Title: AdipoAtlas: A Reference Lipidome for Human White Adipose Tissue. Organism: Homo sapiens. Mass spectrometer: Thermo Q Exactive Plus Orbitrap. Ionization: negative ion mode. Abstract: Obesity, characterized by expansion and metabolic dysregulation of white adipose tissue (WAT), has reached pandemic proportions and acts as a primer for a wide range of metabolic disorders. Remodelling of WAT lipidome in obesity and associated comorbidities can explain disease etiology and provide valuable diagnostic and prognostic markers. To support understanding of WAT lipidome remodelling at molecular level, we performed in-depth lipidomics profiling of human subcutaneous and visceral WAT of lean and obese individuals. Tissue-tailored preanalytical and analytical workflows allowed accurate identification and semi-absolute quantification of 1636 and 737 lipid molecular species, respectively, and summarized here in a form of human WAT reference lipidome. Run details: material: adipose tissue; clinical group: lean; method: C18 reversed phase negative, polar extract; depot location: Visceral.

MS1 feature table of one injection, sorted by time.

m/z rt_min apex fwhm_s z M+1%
165.979 16.03 1.1e5 23 - -
622.466 16.03 4.1e4 8 - -
544.450 16.04 3.6e5 10 1 35
571.469 16.04 1.7e5 12 1 35
809.537 16.04 1.2e5 11 1 22
136.872 16.04 6.9e4 19 - -
158.978 16.05 1.1e6 4 - -
180.862 16.05 3.7e4 18 - -
144.904 16.06 6.1e4 7 - -
188.894 16.06 4.4e4 6 - -
190.891 16.06 3.6e4 4 - -
294.953 16.07 3.2e5 224 - -
157.012 16.07 1.5e5 25 - -
227.967 16.07 1.2e5 10 1 19
293.176 16.07 7.7e4 44 - -
265.148 16.07 6.6e4 12 - -
856.532 16.07 5.2e4 8 - -
853.579 16.07 3.9e4 8 - -
531.237 16.07 3.7e4 5 - -
778.515 16.07 3.4e4 4 - -
134.865 16.08 1.1e6 10 - -
226.966 16.08 9.9e5 8 1 4
159.979 16.08 2.2e5 8 1 12
116.921 16.08 8.2e4 32 - -
841.520 16.08 8.0e4 12 1 64
333.898 16.08 6.7e4 7 - -
146.901 16.08 6.2e4 6 - -
663.536 16.08 5.2e4 5 1 48
124.991 16.08 4.4e4 10 - -
309.174 16.08 3.8e4 12 - -
180.899 16.08 3.2e4 24 - -
788.544 16.09 2.7e5 7 1 50
130.983 16.09 1.1e5 8 1 16
146.938 16.09 9.2e4 10 - -
110.943 16.09 5.6e4 12 - -
156.929 16.09 4.3e4 12 - -
123.012 16.09 4.2e4 7 - -
139.007 16.10 3.5e5 10 - -
570.466 16.10 2.7e5 10 - -
739.538 16.10 1.8e5 11 - -
788.523 16.10 1.4e5 9 1 60
776.523 16.10 1.0e5 17 1 62
190.928 16.10 9.9e4 11 - -
152.925 16.10 8.5e4 19 - -
572.463 16.10 7.5e4 10 1 41
784.550 16.10 5.1e4 9 - -
750.528 16.10 4.6e4 8 - -
814.560 16.10 4.4e4 7 - -
919.551 16.10 4.3e4 13 - -
836.544 16.10 3.5e4 6 - -
1019.515 16.10 3.5e4 3 1 50
1013.498 16.10 3.5e4 4 1 46
810.528 16.10 3.3e4 8 - -
738.508 16.10 3.3e4 12 - -
735.566 16.10 3.2e4 7 - -
249.978 16.11 1.3e5 21 - -
154.933 16.11 9.3e4 9 - -
802.538 16.11 7.5e4 11 - -
198.922 16.11 6.3e4 12 - -
814.539 16.11 6.1e4 10 - -
200.919 16.11 5.2e4 6 - -
597.304 16.11 5.1e4 11 1 44
528.463 16.11 4.6e4 9 1 42
548.325 16.11 4.2e4 14 - -
387.114 16.11 3.7e4 8 - -
815.506 16.11 3.2e4 6 - -
114.990 16.12 5.2e4 26 - -
172.023 16.12 3.7e4 15 - -
547.322 16.13 1.2e5 15 - -
747.520 16.14 8.1e5 8 1 41
721.502 16.14 4.2e5 10 1 42
108.935 16.14 2.4e5 356 - -
117.000 16.14 1.6e5 8 - -
530.353 16.14 9.4e4 10 - -
887.671 16.14 3.9e4 10 - -
102.949 16.14 3.5e4 11 - -
531.349 16.15 3.6e5 9 1 36
738.540 16.15 2.0e5 12 - -
761.561 16.15 1.4e5 12 - -
597.485 16.15 1.3e5 10 1 33
782.534 16.15 9.5e4 11 - -
128.035 16.15 9.4e4 15 - -
918.547 16.15 7.1e4 17 - -
756.518 16.15 6.5e4 11 1 51
189.008 16.15 6.2e4 4 - -
877.579 16.15 5.6e4 12 1 28
707.487 16.15 5.4e4 11 - -
693.471 16.15 4.8e4 11 - -
575.356 16.15 4.3e4 6 - -
662.476 16.15 4.2e4 11 1 46
840.531 16.15 4.1e4 9 - -
146.923 16.15 4.0e4 16 - -
147.066 16.15 3.7e4 17 - -
154.923 16.15 3.5e4 15 - -
545.346 16.15 3.5e4 11 1 46
104.035 16.15 3.4e4 15 - -
515.278 16.15 3.4e4 15 - -
110.934 16.16 1.3e5 27 - -
228.963 16.17 4.9e4 2 - -
115.921 16.18 5.0e5 5 - -
139.007 16.18 3.2e5 3 - -
209.095 16.18 4.2e4 16 - -
831.527 16.18 3.6e4 15 - -
815.553 16.19 1.1e6 20 1 44
850.560 16.19 1.1e6 11 1 52
737.537 16.19 4.1e5 13 - -
100.933 16.19 3.5e5 5 - -
760.558 16.19 3.3e5 10 - -
906.616 16.19 3.1e5 9 1 58
206.972 16.19 2.5e5 7 - -
1450.132 16.19 1.7e5 13 - -
451.291 16.19 1.1e5 18 - -
799.527 16.19 9.7e4 15 1 40
514.275 16.19 9.0e4 13 - -
876.576 16.19 8.4e4 13 - -
751.562 16.19 6.7e4 6 1 45
764.555 16.19 6.5e4 13 - -
786.528 16.19 5.6e4 7 1 49
723.508 16.19 4.9e4 15 - -
783.537 16.19 4.5e4 7 - -
751.577 16.19 4.4e4 10 - -
807.538 16.19 3.7e4 7 - -
720.497 16.19 3.6e4 15 - -
762.564 16.19 3.6e4 11 - -
803.542 16.19 3.5e4 13 - -
746.543 16.20 5.4e4 10 - -
298.980 16.20 4.2e4 13 - -
254.990 16.20 3.8e4 17 - -
115.920 16.22 4.5e5 8 - -
687.541 16.22 3.1e5 11 1 41
750.575 16.22 3.0e5 11 - -
139.007 16.22 2.9e5 2 - -
108.935 16.22 2.2e5 4 - -
1451.135 16.22 1.6e5 11 - -
752.523 16.22 1.4e5 9 1 57
584.489 16.22 7.3e4 9 1 33
806.534 16.22 6.6e4 9 - -
747.601 16.22 6.4e4 8 1 58
145.050 16.22 5.7e4 344 - -
419.353 16.22 5.5e4 8 1 30
534.487 16.22 5.1e4 9 - -
747.530 16.22 5.0e4 11 - -
648.482 16.22 4.7e4 7 - -
799.549 16.22 4.6e4 9 - -
475.359 16.22 4.1e4 7 - -
778.540 16.22 4.0e4 8 1 54
186.894 16.22 3.5e4 12 - -
100.933 16.23 3.5e5 3 - -
750.507 16.23 1.7e5 8 1 47
788.553 16.23 1.7e5 9 - -
102.902 16.23 9.7e4 450 - -
808.550 16.23 5.1e4 15 - -
714.508 16.23 4.1e4 7 1 41
696.497 16.23 3.5e4 7 1 51
100.905 16.25 1.8e5 2 - -
1452.138 16.25 7.6e4 10 - -
818.562 16.26 3.5e4 15 - -
764.523 16.28 8.1e5 9 1 46
100.905 16.28 2.0e5 4 - -
818.534 16.28 3.5e4 8 - -
134.865 16.29 8.4e5 26 - -
790.539 16.29 2.7e5 11 1 48
100.933 16.29 2.6e5 4 - -
100.904 16.29 1.5e5 6 - -
659.513 16.30 5.8e4 11 - -
519.366 16.31 4.3e4 6 1 32
877.523 16.33 8.4e4 18 1 43
782.637 16.37 1.1e6 15 1 44
883.540 16.37 2.9e5 10 1 44
100.905 16.37 1.6e5 6 - -
850.625 16.37 1.4e5 10 1 50
100.904 16.37 1.2e5 5 - -
781.631 16.37 5.6e4 11 - -
819.519 16.37 4.9e4 9 1 27
945.510 16.37 4.6e4 10 1 53
206.972 16.38 2.7e5 18 - -
951.527 16.38 8.7e4 9 1 50
861.549 16.38 6.5e4 11 1 49
378.918 16.38 5.9e4 13 - -
805.524 16.38 5.3e4 14 - -
918.612 16.38 4.5e4 8 1 56
747.601 16.38 3.7e4 7 1 56
226.966 16.39 1.6e5 6 1 5
886.503 16.39 3.5e4 9 - -
316.948 16.40 1.4e5 12 - -
160.976 16.40 6.1e4 20 - -
158.978 16.41 3.9e5 15 - -
818.516 16.41 9.7e4 11 - -
384.935 16.41 3.7e4 10 - -
763.511 16.41 3.5e4 11 - -
750.529 16.42 8.8e5 11 1 44
226.966 16.43 1.5e5 5 - -
762.508 16.43 7.5e4 10 - -
844.531 16.47 2.6e5 14 - -
720.497 16.47 2.1e5 10 - -
912.519 16.47 8.1e4 10 1 45
841.568 16.47 6.3e4 13 1 49
846.538 16.48 3.7e4 13 - -
766.515 16.49 3.3e4 12 - -
775.588 16.50 7.1e4 12 - -
784.549 16.52 6.9e4 14 1 39
132.868 16.53 1.1e6 5 - -
773.581 16.53 6.7e5 14 1 44
895.551 16.53 2.8e5 12 - -
744.563 16.53 2.4e5 10 1 48
184.007 16.53 1.9e5 25 - -
829.569 16.53 1.8e5 10 1 17
100.905 16.53 1.4e5 8 - -
845.535 16.53 1.1e5 14 - -
963.538 16.53 8.4e4 11 - -
746.513 16.53 8.3e4 10 - -
556.494 16.53 5.4e4 9 - -
810.565 16.53 3.9e4 18 1 56
884.518 16.53 3.3e4 12 - -
885.549 16.54 2.2e5 10 1 48
956.518 16.54 4.5e4 12 1 71
816.531 16.56 7.3e4 12 - -
962.534 16.58 1.4e5 12 - -
115.021 16.58 5.9e4 15 - -
767.541 16.58 4.8e4 11 - -
887.556 16.58 3.7e4 9 - -
894.547 16.59 5.5e5 12 - -
988.550 16.59 4.2e4 9 1 52
826.601 16.59 3.8e4 7 - -
920.563 16.60 1.6e5 10 1 59
1030.522 16.60 3.8e4 12 1 59
817.535 16.60 3.3e4 12 - -
766.539 16.61 9.6e4 14 - -
893.587 16.61 3.6e4 9 - -
740.524 16.62 2.0e5 12 1 48
132.868 16.63 8.3e5 3 - -
139.007 16.63 1.7e5 5 1 5
100.905 16.64 1.1e5 4 - -
121.029 16.64 8.9e4 3 - -
761.581 16.64 8.8e4 10 1 49
592.489 16.64 6.9e4 11 - -
617.510 16.65 4.6e4 10 - -
688.492 16.65 3.8e4 11 - -
139.007 16.66 1.9e5 5 - -
794.534 16.66 9.3e4 11 1 48
600.494 16.66 4.1e4 4 1 36
748.521 16.66 3.7e4 14 - -
206.972 16.67 1.9e5 6 - -
669.511 16.67 5.6e4 12 - -
742.532 16.67 3.9e4 5 - -
590.492 16.69 2.1e5 12 1 37
747.518 16.69 9.0e4 13 - -
878.591 16.69 7.8e4 19 - -
461.363 16.69 7.1e4 8 - -
172.007 16.69 5.8e4 10 - -
696.497 16.69 5.7e4 9 1 42
743.537 16.69 3.5e4 4 - -
644.547 16.69 5.9e4 9 - -
580.511 16.69 3.8e4 12 - -
165.041 16.70 4.2e4 8 - -
100.904 16.71 1.1e5 3 - -
554.513 16.73 2.9e5 11 1 32
879.594 16.73 4.8e4 15 - -
313.078 16.73 4.8e4 9 - -
239.059 16.73 4.1e4 11 - -
134.865 16.74 4.3e5 7 - -
668.508 16.74 1.3e5 12 - -
820.550 16.74 4.1e4 19 1 52
803.602 16.74 3.8e4 6 - -
738.508 16.78 2.1e5 12 1 58
206.972 16.78 1.8e5 3 - -
100.904 16.78 9.0e4 5 - -
933.522 16.78 3.7e4 19 1 43
870.547 16.79 9.7e5 19 1 47
568.494 16.79 3.0e5 11 1 34
764.523 16.79 1.7e5 10 1 48
751.587 16.79 1.6e5 15 - -
100.904 16.79 1.2e5 50 - -
792.531 16.79 1.1e5 19 1 61
834.566 16.79 6.7e4 13 1 54
200.642 16.79 4.4e4 13 - -
854.523 16.79 3.7e4 17 1 39
142.896 16.79 3.2e4 9 - -
112.985 16.80 1.1e6 5 - -
121.029 16.80 1.1e5 61 - -
742.538 16.80 7.7e4 4 1 54
139.007 16.82 1.9e5 10 - -
932.518 16.82 7.9e4 18 - -
115.021 16.82 6.0e4 12 - -
178.978 16.83 1.8e5 4 - -
206.972 16.84 2.2e5 6 - -
174.956 16.85 1.2e6 5 - -
115.021 16.86 5.9e4 2 - -
100.905 16.87 1.2e5 47 - -
226.966 16.90 8.6e4 5 - -
1006.522 16.91 7.6e4 9 - -
770.534 16.91 7.4e4 10 1 50
860.518 16.91 4.3e4 13 - -
898.570 16.91 3.7e4 30 - -
134.865 16.92 6.0e5 4 - -
938.535 16.92 2.5e5 15 1 48
896.563 16.92 2.0e5 37 - -
817.569 16.92 1.1e5 12 1 45
885.556 16.92 4.5e4 9 - -
819.550 16.92 4.3e4 15 - -
1000.505 16.92 3.8e4 11 1 67
1007.525 16.94 3.5e4 12 1 41
741.527 16.95 1.0e5 12 - -
226.966 16.95 1.0e5 3 - -
157.012 16.95 8.3e4 49 - -
134.865 16.95 5.9e5 13 - -
158.978 16.95 3.5e5 34 - -
714.508 16.95 3.3e5 11 - -
178.978 16.95 2.7e5 45 - -
206.972 16.95 2.6e5 13 - -
758.533 16.95 5.7e4 13 1 43
598.505 16.95 5.0e4 10 1 40
782.495 16.95 3.5e4 10 - -
716.514 16.95 3.3e4 10 1 28
226.966 16.98 1.2e5 2 - -
139.007 16.99 2.0e5 5 - -
362.941 17.00 3.3e4 10 - -
746.513 17.01 4.0e5 10 1 48
740.523 17.01 2.6e5 11 - -
139.007 17.01 1.9e5 7 - -
715.511 17.01 1.4e5 11 - -
160.976 17.01 5.8e4 21 - -
763.588 17.01 4.5e4 11 - -
965.554 17.01 3.3e4 31 - -
814.500 17.02 3.4e4 10 1 56
761.581 17.06 4.4e5 11 1 43
808.549 17.06 1.3e5 11 1 47
773.532 17.06 7.6e4 9 1 30
748.518 17.06 4.5e4 9 - -
862.596 17.06 4.5e4 9 1 52
734.534 17.07 9.8e4 12 1 58
772.528 17.07 8.2e4 12 - -
865.591 17.08 5.3e5 17 - -
764.544 17.08 3.2e5 16 1 46
933.579 17.08 1.5e5 19 - -
867.597 17.08 7.3e4 19 - -
927.562 17.09 4.1e4 16 - -
796.598 17.11 3.3e5 16 - -
108.935 17.14 1.2e5 60 - -
139.007 17.15 1.8e5 5 - -
566.515 17.16 3.4e5 11 1 40
866.594 17.16 2.4e5 19 - -
737.582 17.16 3.7e4 10 - -
760.549 17.18 2.0e5 18 - -
813.573 17.18 3.5e4 10 - -
226.966 17.20 1.0e5 3 - -
790.560 17.22 3.7e5 17 1 48
878.553 17.22 1.5e5 13 - -
897.567 17.22 1.0e5 38 - -
761.553 17.22 9.1e4 18 - -
1001.566 17.22 4.7e4 20 1 61
836.581 17.23 2.6e5 18 1 56
934.582 17.23 7.2e4 19 - -
858.547 17.23 4.5e4 15 1 50
592.531 17.25 5.9e4 12 1 42
709.551 17.26 1.0e5 11 - -
879.556 17.26 8.5e4 12 1 29
964.550 17.26 6.1e4 30 - -
946.539 17.26 5.4e4 11 1 47
904.569 17.26 4.0e4 12 - -
206.972 17.27 2.6e5 35 - -
160.976 17.27 6.3e4 13 - -
256.955 17.27 4.4e4 33 - -
226.966 17.28 1.5e5 8 1 5
132.868 17.31 1.2e6 12 - -
158.978 17.31 4.0e5 18 - -
139.007 17.31 2.1e5 8 - -
784.550 17.31 6.3e4 15 1 54
764.523 17.31 5.7e4 12 1 53
840.575 17.32 1.3e5 12 1 51
186.929 17.32 5.7e4 29 - -
710.555 17.32 3.8e4 12 - -
180.973 17.33 1.8e5 34 - -
134.865 17.34 6.4e5 7 - -
158.975 17.37 1.6e5 15 - -
751.538 17.37 4.3e4 5 - -
838.560 17.38 3.9e4 9 1 59
816.555 17.38 3.3e4 8 - -
790.500 17.39 4.7e5 8 1 42
139.007 17.39 2.6e5 24 - -
816.516 17.39 1.8e5 11 1 52
858.487 17.39 1.5e5 9 1 44
672.497 17.39 1.3e5 9 1 41
775.549 17.39 7.3e4 12 - -
690.508 17.39 6.9e4 15 1 42
884.503 17.39 5.5e4 11 1 46
926.475 17.39 5.0e4 12 1 52
736.550 17.39 3.8e4 12 1 44
907.586 17.39 3.4e4 12 - -
852.470 17.39 3.3e4 12 1 50
134.865 17.40 7.5e5 5 - -
838.596 17.40 4.8e5 12 - -
115.921 17.40 1.4e5 52 - -
780.472 17.40 3.3e4 8 1 50
763.569 17.40 3.2e4 15 - -
134.866 17.44 6.3e5 20 - -
839.600 17.48 2.4e5 13 1 31
536.503 17.48 7.7e4 8 1 47
626.536 17.48 5.9e4 7 1 45
948.556 17.48 4.9e4 12 1 62
